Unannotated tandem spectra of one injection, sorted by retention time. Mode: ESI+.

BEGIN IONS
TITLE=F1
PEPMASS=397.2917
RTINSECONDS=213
397.2960 100
173.0420 20
285.1673 19
380.2182 11
150.0268 10
119.0859 10
149.0241 10
337.2393 6
256.9693 6
155.0380 6
155.0276 6
173.0907 5
262.1516 4
249.0763 4
216.9477 4
276.9349 3
102.1303 3
102.0611 2
137.1451 1
END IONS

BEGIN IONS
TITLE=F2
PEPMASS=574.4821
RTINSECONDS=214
574.4748 100
557.4529 97
277.2187 27
279.2338 17
521.4460 13
539.4597 12
373.3064 12
539.4209 9
556.4379 9
556.4691 5
473.3524 4
235.1706 4
149.1288 3
147.1174 3
279.2226 2
END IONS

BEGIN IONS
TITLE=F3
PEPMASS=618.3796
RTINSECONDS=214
618.3771 100
88.1116 20
559.1841 6
228.2679 3
119.0831 2
228.2039 1
END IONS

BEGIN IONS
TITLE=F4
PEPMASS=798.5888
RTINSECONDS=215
391.2840 100
149.0226 17
780.5471 15
798.5872 13
279.1593 8
167.0347 5
261.1495 4
184.0723 2
113.1320 2
408.3109 2
END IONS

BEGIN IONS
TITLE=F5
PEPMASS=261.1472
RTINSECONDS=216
98.9740 100
159.0337 61
141.0364 44
140.0027 30
99.9754 19
158.9952 18
177.0478 17
201.0240 16
141.0010 15
160.0338 12
143.0586 12
160.0009 8
201.0672 5
158.0121 4
END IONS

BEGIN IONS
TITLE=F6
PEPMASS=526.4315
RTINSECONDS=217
526.4260 100
509.4004 31
327.2047 31
133.0839 13
136.0605 8
177.1122 8
89.0599 4
509.2127 4
283.1727 4
271.0386 4
221.1436 2
491.3966 2
482.4026 2
184.0769 2
100.1255 2
491.3700 1
END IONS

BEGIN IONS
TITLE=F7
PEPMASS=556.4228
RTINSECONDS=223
556.4227 100
177.0906 38
371.2122 13
133.0638 5
539.3275 3
539.2780 3
539.4200 3
373.0917 3
496.2415 3
357.0698 2
521.4097 2
496.2209 2
373.1060 2
539.3900 2
521.3745 2
503.4456 2
133.0842 2
405.2047 2
371.1032 2
482.2036 2
372.1019 1
356.0659 1
539.2635 1
539.1666 1
225.0577 1
355.0729 1
324.2294 1
414.2631 1
119.0846 1
89.0584 1
266.9909 1
166.1285 1
500.2331 1
466.2373 1
END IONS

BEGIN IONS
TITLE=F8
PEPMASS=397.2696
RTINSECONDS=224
285.1671 100
173.0430 74
337.2469 68
380.2141 63
323.2237 58
149.0205 52
155.0290 49
355.2498 33
100.1115 33
150.0253 24
256.9685 22
349.3336 20
263.1261 13
341.2281 7
88.1148 6
256.9556 4
191.0526 4
END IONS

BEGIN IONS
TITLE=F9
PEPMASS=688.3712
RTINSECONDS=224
688.3717 100
671.3400 98
391.2886 46
551.2895 42
149.0228 32
285.1696 23
431.2301 22
105.0710 20
511.2470 18
413.2138 16
551.3175 11
167.0392 10
113.1304 7
303.1749 6
279.1601 6
391.2626 4
271.1245 4
271.1384 4
549.2810 3
END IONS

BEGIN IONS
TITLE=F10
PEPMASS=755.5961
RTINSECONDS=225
397.2910 100
755.5986 65
415.3044 44
695.5638 20
695.5368 17
365.1400 15
365.3188 14
695.4031 12
285.1634 7
681.5349 7
102.1263 5
323.2324 5
695.3774 4
695.3576 4
457.2802 3
738.5737 3
173.0419 2
END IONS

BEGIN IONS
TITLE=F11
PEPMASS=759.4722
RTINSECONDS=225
759.4621 100
219.1730 50
524.2726 35
401.1912 14
468.2137 11
217.1561 9
184.0733 9
742.4459 7
630.3211 7
306.1082 6
346.1714 6
220.0953 6
686.3953 5
508.2785 3
524.3068 3
266.9809 3
697.1927 2
163.1103 2
564.3189 2
686.3618 2
673.3849 2
630.2800 2
742.4142 2
504.1268 2
401.3359 1
401.2141 1
161.0954 1
203.1390 1
355.0826 1
END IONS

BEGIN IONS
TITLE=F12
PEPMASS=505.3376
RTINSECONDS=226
505.3419 100
392.2737 13
89.0584 11
59.0673 5
59.0613 2
END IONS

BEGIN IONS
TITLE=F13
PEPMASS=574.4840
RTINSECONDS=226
574.4780 100
557.4537 93
521.4418 21
539.4438 21
279.2345 16
277.2116 16
373.3095 13
487.3752 8
301.2086 7
245.1330 6
383.3278 5
161.1359 4
355.2971 3
163.1153 2
557.3621 2
473.2813 2
END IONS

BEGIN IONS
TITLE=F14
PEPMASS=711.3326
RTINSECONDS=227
711.3387 100
651.4746 8
571.1932 8
413.2616 7
651.3467 6
615.1835 6
649.2179 4
609.1337 4
414.2620 3
321.2480 3
59.0602 3
614.4731 2
353.2343 2
321.2354 1
END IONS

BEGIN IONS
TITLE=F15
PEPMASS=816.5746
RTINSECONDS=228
816.5682 100
798.5632 15
665.2614 12
184.0728 10
799.3439 7
665.2838 3
781.3246 3
753.6071 3
781.2920 2
133.0644 2
798.4155 1
798.4633 1
756.2479 1
676.4893 1
798.6109 1
780.5722 1
464.3565 1
END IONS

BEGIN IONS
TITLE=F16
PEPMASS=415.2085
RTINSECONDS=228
415.2099 100
119.0846 13
303.0937 8
380.3949 7
256.9591 6
285.1680 5
303.1379 3
256.9666 3
250.9636 3
88.1079 3
91.0540 2
END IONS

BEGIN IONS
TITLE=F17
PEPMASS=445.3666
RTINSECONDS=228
445.3604 100
167.0671 51
427.3542 39
111.1183 22
149.0601 14
139.1484 14
341.0068 13
271.2144 12
165.0870 9
356.9793 4
59.0624 4
END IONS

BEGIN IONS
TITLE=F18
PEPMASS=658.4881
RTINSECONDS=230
658.4835 100
177.0902 25
641.3953 13
598.4254 12
459.2757 12
268.1930 4
133.0663 2
133.0590 2
581.2643 1
END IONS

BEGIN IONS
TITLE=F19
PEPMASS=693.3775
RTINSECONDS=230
358.3086 100
693.3854 87
633.2928 7
563.2173 7
633.4278 6
633.1206 5
633.1535 5
633.4705 3
184.0752 3
END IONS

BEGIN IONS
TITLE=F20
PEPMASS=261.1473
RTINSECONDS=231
98.9758 100
159.0343 98
141.0064 49
160.0002 44
99.9800 42
116.9856 32
158.9936 19
220.0620 15
102.9701 13
141.0469 12
140.0063 12
201.0643 9
142.0350 8
141.0394 8
261.1438 5
226.2159 5
201.1053 5
178.0097 4
END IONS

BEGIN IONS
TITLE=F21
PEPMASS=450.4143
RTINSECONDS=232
59.0625 100
347.3169 59
450.4116 55
433.3744 44
415.3491 35
151.0962 16
415.3634 16
341.0605 15
397.3354 14
60.0679 10
88.1099 7
347.9527 6
149.0242 6
391.2992 5
133.0847 5
60.0821 4
89.0597 4
71.0856 4
267.0401 4
433.1589 3
433.4203 3
433.1442 3
57.0696 2
189.1602 2
175.1413 2
60.0601 2
END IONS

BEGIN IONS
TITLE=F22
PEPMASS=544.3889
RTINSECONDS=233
544.3959 100
167.9950 20
410.3241 18
135.0812 17
526.1356 16
482.2612 12
209.0808 8
364.2541 7
358.9883 7
81.0528 6
227.0839 5
224.0147 5
206.0095 5
88.1106 5
509.4376 4
358.3134 3
END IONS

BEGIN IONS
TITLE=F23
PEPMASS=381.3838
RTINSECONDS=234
381.3810 100
172.9444 81
260.9645 55
214.9866 45
172.9595 39
364.3069 12
112.9181 5
335.2221 4
200.9731 3
154.9314 3
133.0865 3
END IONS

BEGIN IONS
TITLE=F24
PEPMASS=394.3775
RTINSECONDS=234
59.0630 100
394.3742 57
151.0291 26
150.0270 26
377.3263 23
149.0243 22
195.1220 15
152.0297 13
377.2077 6
57.0771 5
282.1592 5
169.0334 5
209.1102 4
167.0351 4
71.0864 3
113.1379 2
END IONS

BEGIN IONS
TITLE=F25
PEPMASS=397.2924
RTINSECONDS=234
397.2925 100
173.0412 51
285.1696 43
88.1140 22
155.0323 20
303.1783 20
256.9678 18
149.0226 15
380.2301 11
150.0264 7
337.3328 6
262.1492 4
310.3136 4
380.2565 3
149.0383 3
55.0596 2
294.9503 1
216.9512 1
END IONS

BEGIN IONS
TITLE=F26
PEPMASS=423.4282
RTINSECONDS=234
88.1126 100
214.9902 30
405.3370 25
149.0185 14
405.2706 12
392.3060 12
360.3263 12
172.9407 6
387.3570 6
258.9814 5
257.0023 5
88.0754 3
405.1725 3
88.0820 3
302.9837 3
259.0325 2
END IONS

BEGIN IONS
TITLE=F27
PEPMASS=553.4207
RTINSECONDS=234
517.4664 100
493.3627 87
59.0611 85
489.4737 65
END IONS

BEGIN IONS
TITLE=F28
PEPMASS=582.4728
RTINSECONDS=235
582.4670 100
88.1123 17
159.0828 4
88.0767 2
END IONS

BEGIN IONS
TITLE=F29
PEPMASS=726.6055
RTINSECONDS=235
391.2843 100
149.0230 42
167.0318 14
415.3056 8
279.1590 7
397.2809 5
336.1355 5
398.2805 4
113.1324 3
413.2636 3
335.2131 3
416.3135 3
335.1236 3
261.1535 3
261.1432 3
336.2475 2
END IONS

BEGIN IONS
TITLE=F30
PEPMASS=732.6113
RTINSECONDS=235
397.2907 100
732.6044 67
415.3022 32
285.1663 16
184.0747 6
396.2839 6
342.3363 5
173.0413 5
303.1781 4
730.2502 2
715.4741 2
697.5276 2
END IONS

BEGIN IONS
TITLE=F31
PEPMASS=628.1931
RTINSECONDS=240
371.1011 100
355.0695 88
628.1949 66
445.1201 36
223.0639 26
281.0513 20
429.0860 19
341.0193 16
267.0000 13
297.0829 7
593.1612 7
207.0332 6
268.9793 5
359.0284 4
285.0137 4
611.3182 4
225.0432 3
389.1166 3
241.0742 3
611.3354 3
73.0484 2
611.1432 2
299.0582 2
END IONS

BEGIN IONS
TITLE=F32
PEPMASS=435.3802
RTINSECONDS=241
375.2726 100
256.9686 99
88.1152 48
417.3816 42
317.2974 37
389.3795 27
418.1509 21
229.0028 16
100.1200 14
END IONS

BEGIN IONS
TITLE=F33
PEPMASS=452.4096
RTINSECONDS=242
417.3788 100
435.3813 40
452.4133 27
239.1512 26
133.0874 10
149.0256 7
417.2288 7
245.2213 5
399.3558 5
119.0847 4
151.1020 4
141.1237 4
174.1523 3
333.2756 3
157.0866 2
END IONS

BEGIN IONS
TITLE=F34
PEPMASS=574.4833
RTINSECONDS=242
557.4624 100
574.4758 67
539.4536 47
437.4311 43
465.4336 30
419.4324 21
419.4183 18
161.1340 11
135.1174 6
521.4166 6
511.2918 6
123.1205 4
162.1326 3
555.6605 3
277.2229 2
END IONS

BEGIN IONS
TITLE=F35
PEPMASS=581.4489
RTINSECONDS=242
581.4470 100
563.4896 8
184.0722 7
564.3928 5
527.4704 5
419.3808 2
413.2613 2
302.2131 2
END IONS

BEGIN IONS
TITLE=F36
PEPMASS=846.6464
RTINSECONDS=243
439.3432 100
456.3702 79
391.2843 43
828.5554 39
351.3274 26
846.6436 24
361.3117 11
333.3166 10
149.0245 9
184.0737 8
279.1633 7
315.3072 6
379.3220 5
421.3270 4
395.3611 4
261.1439 3
786.3810 3
317.3087 2
END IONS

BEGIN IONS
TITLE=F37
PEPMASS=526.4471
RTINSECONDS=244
88.1133 100
327.1988 25
509.3984 12
420.2402 7
136.0591 6
177.1118 5
184.0924 5
133.0835 5
89.0590 4
END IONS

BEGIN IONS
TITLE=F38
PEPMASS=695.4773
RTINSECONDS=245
219.1737 100
695.4738 65
580.5375 53
678.4405 31
622.3812 10
635.3540 7
242.1172 4
635.2170 3
597.4220 3
407.2643 3
END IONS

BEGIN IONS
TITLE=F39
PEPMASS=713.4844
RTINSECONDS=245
713.4764 100
528.2678 40
219.1749 30
413.2691 8
163.1090 7
696.4033 7
413.2516 7
472.2170 7
521.2064 6
584.3407 5
654.4399 3
653.3853 3
584.3185 2
472.1906 2
END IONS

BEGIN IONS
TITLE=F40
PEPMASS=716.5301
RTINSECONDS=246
716.5302 100
391.2852 30
326.3405 22
177.0916 16
149.0239 10
279.1561 5
356.9795 4
326.3622 4
699.5261 2
167.0309 2
392.3042 1
326.2742 1
596.4600 1
261.1507 1
413.2590 1
133.0636 1
133.0767 1
326.1862 1
326.2219 1
279.1670 1
681.4853 1
END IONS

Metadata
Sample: run type: pooled QC; method: reversed phase LC-QTOF
Project: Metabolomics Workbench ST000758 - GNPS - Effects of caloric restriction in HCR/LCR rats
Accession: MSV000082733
